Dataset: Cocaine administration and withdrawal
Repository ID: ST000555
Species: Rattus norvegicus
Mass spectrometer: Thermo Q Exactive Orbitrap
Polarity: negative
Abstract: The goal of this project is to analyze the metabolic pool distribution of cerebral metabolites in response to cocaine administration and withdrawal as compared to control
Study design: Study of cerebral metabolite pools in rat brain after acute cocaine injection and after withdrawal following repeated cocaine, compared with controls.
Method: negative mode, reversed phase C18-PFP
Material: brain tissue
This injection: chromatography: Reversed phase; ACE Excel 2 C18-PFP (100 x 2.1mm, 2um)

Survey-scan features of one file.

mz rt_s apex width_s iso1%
543.2 154 2.3e4 3 30
830.0 154 2.9e4 2 -
214.0 154 1.2e4 2 -
144.1 154 1.1e4 2 -
427.3 154 8.0e3 2 41
576.2 155 1.2e4 4 -
388.3 155 7.4e3 2 -
265.1 155 1.4e4 2 -
441.1 155 1.2e4 4 41
215.2 156 1.5e4 2 18
657.2 156 1.4e4 2 46
796.2 156 1.0e4 4 -
259.1 156 8.7e3 2 -
302.2 156 8.6e3 2 -
173.1 156 8.3e3 2 -
373.2 156 1.3e4 2 -
115.0 156 1.3e4 2 -
436.2 157 1.4e4 3 33
478.1 157 9.9e3 5 -
829.0 157 9.9e3 2 -
851.2 157 7.9e3 3 82
271.2 157 3.9e4 3 17
353.2 157 2.6e4 2 21
226.2 157 9.0e3 21 -
278.1 157 6.9e3 1 -
826.1 158 1.1e4 2 31
816.8 158 9.4e3 1 -
804.0 158 2.5e4 3 46
875.6 158 1.0e4 4 -
841.1 158 7.1e3 3 54
411.1 159 2.0e4 2 30
727.6 159 1.1e4 1 41
288.2 159 1.0e4 2 26
429.1 159 9.9e3 4 -
875.9 159 6.8e3 4 78
849.1 159 1.5e4 4 19
381.2 160 2.0e4 2 24
576.3 160 7.6e3 3 -
342.2 161 1.1e4 2 -
254.0 161 8.4e3 2 -
502.1 161 7.6e3 5 -
387.1 161 2.3e4 2 -
334.2 161 1.1e4 4 -
660.0 161 7.2e3 2 64
261.2 161 7.0e3 1 -
241.2 161 6.8e3 2 -
405.1 161 6.7e3 4 34
378.1 161 1.2e4 5 -
444.0 161 8.9e3 4 -
485.2 161 8.7e3 4 -
870.5 162 9.7e3 1 -
937.3 162 8.9e3 4 43
271.1 162 4.0e4 2 -
486.1 162 2.7e4 2 -
917.0 162 8.7e3 3 42
571.3 163 2.8e4 2 22
373.1 163 1.8e4 2 23
468.1 163 1.2e4 1 30
859.3 163 1.2e4 4 -
773.4 163 1.1e4 3 24
924.7 163 9.2e3 2 -
916.3 163 8.0e3 4 70
834.1 163 7.4e3 3 -
522.2 163 7.2e3 3 46
861.1 163 1.6e4 4 26
471.3 163 1.1e4 2 -
883.9 163 9.7e3 2 -
925.2 163 8.8e3 4 47
905.1 163 8.0e3 2 -
472.3 163 6.9e3 2 -
860.5 164 2.5e4 2 -
293.2 164 1.2e4 2 -
861.9 164 1.1e4 3 -
828.1 164 3.6e4 3 -
206.6 164 3.2e4 3 -
814.8 164 3.0e4 2 55
952.8 164 6.9e3 2 -
206.7 165 3.9e4 3 -
338.2 165 2.4e4 2 20
309.2 165 1.3e4 2 17
873.1 165 1.1e4 2 71
304.1 165 7.7e3 3 -
436.1 165 3.8e4 4 31
601.8 165 3.5e4 2 -
486.1 166 1.4e4 2 -
467.2 166 1.1e4 2 36
512.0 166 7.6e3 4 38
378.1 166 3.4e4 2 -
380.2 166 3.4e4 2 32
242.2 166 1.5e4 2 23
379.2 166 1.5e4 2 -
837.2 166 1.2e4 3 58
363.2 166 7.9e3 2 -
900.1 166 7.4e3 3 -
230.2 167 1.7e4 2 22
359.2 167 1.1e4 2 -
910.2 167 7.2e3 3 48
372.2 167 8.7e3 3 -
782.5 167 1.6e4 3 -
670.5 167 1.1e4 3 22
722.2 167 7.2e3 4 -
377.4 167 7.0e3 2 -
939.2 168 2.8e4 3 22
853.6 168 2.5e4 2 -
370.1 168 1.4e4 2 -
305.1 168 1.4e4 3 16
722.6 168 1.3e4 5 -
388.1 168 1.2e4 2 -
323.3 168 1.1e4 2 27
884.0 168 9.9e3 4 -
389.2 168 7.2e3 3 -
880.9 168 7.2e3 4 -
971.9 168 6.9e3 2 -
806.7 169 9.1e3 3 -
972.3 169 1.2e4 3 -
810.1 169 1.2e4 2 26
679.7 170 2.3e4 2 -
880.3 170 8.3e3 2 -
968.0 170 7.0e3 3 -
263.1 170 3.8e4 2 18
379.2 170 3.0e4 2 -
667.1 170 7.0e3 7 -
359.2 171 1.5e4 3 -
898.3 171 1.3e4 3 -
229.2 171 8.6e3 2 -
397.1 171 1.4e4 2 -
522.1 171 1.3e4 3 30
867.6 171 7.5e3 4 -
813.9 171 7.2e3 3 -
849.2 171 7.0e3 3 -
574.3 171 6.9e3 3 -
794.0 171 6.8e3 1 -
904.4 171 1.1e4 3 -
515.2 171 9.8e3 3 -
168.1 172 1.4e4 1 -
350.1 172 4.1e4 2 20
206.0 172 1.9e4 2 -
340.3 172 1.0e4 2 -
699.1 173 1.9e4 2 44
465.1 173 1.2e4 2 43
721.1 173 9.7e3 2 -
806.9 173 7.2e3 2 -
336.0 173 2.8e4 1 -
388.1 173 8.6e3 4 34
908.6 173 7.8e3 3 -
238.1 173 6.8e3 2 -
318.2 174 1.2e4 3 -
862.0 174 9.9e3 2 76
750.7 174 9.8e3 3 -
267.2 174 9.5e3 2 20
279.0 174 8.8e3 2 -
836.1 174 7.5e3 3 -
185.1 174 7.1e3 10 -
692.0 174 2.9e4 2 26
842.9 174 2.7e4 2 40
328.3 174 2.6e4 2 30
517.3 174 1.6e4 2 -
330.2 174 1.6e4 3 29
518.1 174 1.4e4 3 -
912.9 174 1.3e4 4 -
748.7 174 1.3e4 3 -
825.0 174 1.2e4 2 49
641.9 174 1.2e4 3 -
437.2 174 1.0e4 3 -
430.2 174 9.8e3 2 -
625.2 174 9.3e3 2 -
520.6 174 9.0e3 2 -
917.7 174 9.0e3 3 -
914.4 174 8.2e3 4 -
355.2 174 7.8e3 4 -
495.1 174 7.8e3 2 52
717.3 174 7.6e3 4 -
965.1 174 7.4e3 4 -
449.1 174 7.2e3 3 39
876.9 174 7.1e3 4 -
332.2 174 7.1e3 2 -
421.1 175 4.2e4 2 30
841.0 175 4.0e4 2 -
622.2 175 3.9e4 2 26
319.1 175 3.8e4 3 26
823.0 175 3.5e4 2 38
658.1 175 3.3e4 2 -
821.8 175 3.0e4 2 -
839.0 175 2.7e4 2 50
638.0 175 2.3e4 2 -
640.1 175 2.1e4 2 66
859.2 175 2.1e4 3 -
540.1 175 1.8e4 2 29
906.3 175 1.6e4 2 -
509.3 175 1.6e4 3 44
423.1 175 1.5e4 4 -
790.4 175 1.4e4 3 -
694.0 175 1.4e4 3 -
456.1 175 1.3e4 2 -
893.6 175 1.3e4 2 -
240.1 175 1.3e4 2 -
943.0 175 1.2e4 3 -
749.6 175 1.1e4 3 -
532.2 175 1.1e4 2 -
519.9 175 1.0e4 3 -
637.2 175 1.0e4 2 -
845.0 175 9.7e3 2 69
457.2 175 9.7e3 2 -
847.8 175 9.4e3 3 -
995.9 175 9.2e3 3 39
213.1 175 8.6e3 2 -
425.1 175 8.2e3 2 -
850.0 175 7.9e3 4 -
275.2 175 7.5e3 2 -
223.2 175 7.3e3 3 -
302.2 175 3.3e4 2 -
639.1 175 1.9e4 2 -
183.1 175 1.7e4 2 -
624.0 175 1.3e4 4 -
258.1 175 1.2e4 3 23
873.0 175 1.2e4 3 -
660.0 175 1.1e4 2 57
467.2 175 1.1e4 2 -
988.5 175 7.6e3 7 -
951.0 175 7.5e3 3 -
890.1 175 7.4e3 2 -
907.8 175 7.1e3 7 -
178.2 175 7.0e3 2 -
587.3 175 7.0e3 3 -
474.3 175 1.5e4 5 38
754.9 175 1.0e4 2 39
559.3 175 1.0e4 5 -
875.9 175 9.4e3 2 -
662.1 175 9.2e3 5 -
454.2 175 8.3e3 3 -
593.2 175 7.8e3 2 -
549.0 175 7.7e3 2 -
834.1 175 7.2e3 5 78
868.0 175 6.6e3 3 48
581.1 176 2.1e4 2 55
583.1 176 1.9e4 2 48
272.1 176 1.6e4 3 29
585.2 176 1.5e4 2 -
734.1 176 1.4e4 2 -
202.1 176 1.4e4 3 24
731.8 176 1.3e4 3 68
560.2 176 1.2e4 2 -
782.0 176 1.0e4 2 -
343.2 176 9.7e3 2 -
561.0 176 9.6e3 2 -
959.1 176 9.4e3 3 76
394.3 176 8.4e3 3 -
923.2 176 7.8e3 4 32
980.0 176 7.2e3 5 -
452.2 176 7.0e3 2 -
774.3 176 7.0e3 4 72
884.4 176 6.7e3 5 57
270.1 176 3.3e4 5 -
900.0 176 3.3e4 2 30
784.1 176 2.5e4 2 31
731.5 176 1.5e4 2 -
628.2 176 1.2e4 2 -
458.0 176 1.1e4 5 -
943.7 176 9.7e3 3 -
758.2 176 8.1e3 2 -
770.4 176 8.1e3 4 -
466.2 176 7.9e3 2 -
558.3 176 7.9e3 5 -
991.0 176 7.6e3 3 92
964.1 176 7.0e3 3 -
338.2 177 2.1e4 2 -
605.2 177 2.0e4 3 -
990.0 177 7.2e3 2 -
397.3 177 7.1e3 2 -
743.1 177 4.2e4 3 41
745.1 177 3.7e4 4 36
747.1 177 1.8e4 4 64
718.9 177 9.0e3 2 -
340.2 177 8.4e3 2 -
763.6 177 7.5e3 2 -
381.9 178 2.3e4 4 30
788.0 178 9.7e3 2 55
844.2 178 9.5e3 2 -
384.0 178 9.0e3 4 -
965.9 178 7.1e3 6 47
980.9 178 6.9e3 5 74
764.8 178 1.3e4 3 55
767.0 178 9.8e3 3 33
601.8 178 9.5e3 2 -
302.1 178 8.8e3 2 -
442.1 178 7.1e3 3 -
781.3 179 7.4e3 3 40
816.0 179 1.3e4 4 -
504.2 180 1.9e4 1 32
815.6 180 1.1e4 3 58
773.1 180 3.4e4 4 48
737.9 180 2.2e4 2 36
997.6 180 2.0e4 3 -
775.3 180 2.0e4 3 -
872.7 180 1.8e4 5 -
759.2 180 8.7e3 3 -
932.1 180 8.2e3 4 -
619.7 180 6.9e3 2 -
836.1 180 6.8e3 3 -
903.7 181 2.9e4 2 51
241.2 181 2.3e4 2 -
997.9 181 2.1e4 4 -
271.1 181 1.9e4 2 -
242.2 181 9.0e3 2 -
411.2 181 7.6e3 2 -
997.0 181 7.2e3 2 -
377.3 181 2.4e4 2 30
704.2 181 2.2e4 2 -
287.1 181 2.0e4 2 21
903.2 181 1.7e4 3 -
338.3 181 1.3e4 3 -
522.3 181 1.1e4 5 -
681.9 182 3.7e4 1 -
909.5 182 3.4e4 2 -
847.0 182 2.6e4 2 41
374.3 182 2.0e4 3 -
397.2 182 1.7e4 4 -
700.9 182 1.3e4 3 54
602.9 182 1.1e4 1 -
821.8 182 1.1e4 1 -
848.7 182 1.0e4 4 -
306.2 182 1.0e4 2 -
183.1 182 9.8e3 3 -
398.2 182 8.2e3 5 -
227.1 182 7.6e3 3 -
748.0 182 7.4e3 2 -
795.1 182 7.0e3 5 -
780.1 182 6.9e3 6 -
916.1 182 2.3e4 5 -
907.2 182 2.0e4 2 -
253.2 182 1.9e4 2 -
465.1 182 1.9e4 2 -
822.9 182 1.6e4 2 29
372.2 182 1.1e4 2 -
846.5 182 9.5e3 2 -
685.3 183 1.0e4 4 -
488.2 183 8.7e3 2 -
504.2 183 1.2e4 2 -
309.1 184 1.5e4 2 -
507.3 184 1.1e4 4 29
673.1 184 7.7e3 2 35
241.2 184 1.4e4 2 -
507.4 184 1.2e4 5 27
880.2 184 9.3e3 4 70
736.8 184 2.6e4 3 -
283.1 184 2.3e4 2 -
373.1 184 1.6e4 3 -
493.2 184 6.7e3 4 -
638.9 185 2.0e4 2 26
348.8 185 1.4e4 2 -
736.2 185 9.5e3 4 -
301.0 185 9.5e3 2 -
844.3 185 9.4e3 3 -
926.9 185 7.8e3 3 -
796.1 185 7.1e3 3 -
553.1 185 3.8e4 2 33
559.2 185 2.3e4 3 -
224.1 185 1.9e4 2 -
818.9 185 1.6e4 2 50
305.0 185 1.4e4 3 -
841.0 185 1.2e4 2 25
287.2 185 9.6e3 3 -
281.1 185 9.5e3 2 -
818.3 185 7.6e3 3 -
576.2 185 7.0e3 3 -
494.1 186 8.1e3 2 -
889.2 186 3.4e4 4 -
774.1 186 1.1e4 1 -
560.8 186 7.9e3 2 -
777.3 186 7.0e3 2 -
909.7 187 4.0e4 2 7
808.6 187 3.1e4 2 -
760.5 187 3.0e4 2 9
889.8 187 2.7e4 3 -
432.4 187 7.5e3 2 -
899.0 187 9.4e3 5 -
739.5 188 7.7e3 4 -
326.0 188 7.3e3 7 -
228.1 188 3.5e4 2 -
773.7 188 1.5e4 3 42
367.3 188 1.1e4 2 -
470.5 188 9.7e3 2 -
822.4 188 9.2e3 3 49
863.7 188 7.2e3 3 -
791.8 188 7.1e3 3 -
629.8 188 3.6e4 1 53
752.0 188 3.5e4 2 48
627.7 188 3.4e4 2 45
507.0 188 3.0e4 2 -
511.0 188 2.5e4 2 35
508.0 188 1.7e4 2 -
225.2 188 1.6e4 3 -
749.9 188 1.6e4 2 -
775.6 188 1.1e4 2 37
632.9 188 1.1e4 3 -
787.6 188 1.1e4 3 -
448.3 188 1.0e4 3 22
385.1 188 1.0e4 3 -
229.2 188 1.0e4 3 -
745.9 188 7.1e3 2 -
